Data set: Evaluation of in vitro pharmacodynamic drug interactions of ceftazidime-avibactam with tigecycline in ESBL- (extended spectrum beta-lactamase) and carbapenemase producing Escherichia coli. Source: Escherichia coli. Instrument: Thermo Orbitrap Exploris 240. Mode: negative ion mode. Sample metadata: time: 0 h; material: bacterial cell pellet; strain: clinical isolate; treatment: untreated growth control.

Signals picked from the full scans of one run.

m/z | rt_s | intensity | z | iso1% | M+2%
68.014 | 894 | 1.3e5 | - | - | -
61.018 | 895 | 1.8e6 | - | - | -
172.958 | 897 | 5.7e5 | - | - | -
194.906 | 899 | 1.4e6 | - | - | -
61.989 | 899 | 1.3e5 | - | - | -
68.014 | 899 | 1.5e5 | - | - | -
61.018 | 902 | 1.7e6 | - | - | -
763.697 | 903 | 1.7e5 | 2 | 55 | -
141.017 | 905 | 1.7e6 | - | - | -
172.958 | 905 | 5.6e5 | - | - | -
61.018 | 907 | 1.9e6 | - | - | -
83.025 | 907 | 6.1e5 | - | - | -
65.015 | 907 | 3.4e5 | - | - | -
210.992 | 908 | 1.2e5 | - | - | -
194.906 | 909 | 1.9e6 | - | - | -
617.646 | 909 | 1.3e5 | 2 | 47 | -
625.632 | 909 | 1.1e5 | 2 | 55 | -
89.025 | 909 | 4.2e5 | - | - | -
606.655 | 909 | 3.2e5 | 2 | 51 | -
614.641 | 909 | 1.7e5 | 2 | 54 | -
61.018 | 910 | 1.9e6 | - | - | -
133.014 | 910 | 1.8e6 | - | - | -
155.002 | 910 | 7.7e5 | - | - | -
597.168 | 910 | 1.1e5 | - | - | -
165.020 | 911 | 3.2e5 | - | - | -
61.018 | 911 | 1.9e6 | - | - | -
844.723 | 912 | 5.4e5 | 2 | 60 | -
65.015 | 912 | 2.4e5 | - | - | -
61.018 | 912 | 2.0e6 | - | - | -
61.018 | 914 | 1.8e6 | - | - | -
763.697 | 914 | 1.1e5 | 2 | 67 | -
83.025 | 915 | 5.5e5 | - | - | -
61.018 | 916 | 1.9e6 | - | - | -
61.018 | 916 | 1.8e6 | - | - | -
141.017 | 917 | 1.7e6 | - | - | -
179.038 | 918 | 1.9e5 | - | - | -
83.025 | 919 | 5.5e5 | - | - | -
73.030 | 919 | 4.6e5 | - | - | -
61.018 | 921 | 1.9e6 | - | - | -
61.018 | 923 | 1.7e6 | - | - | -
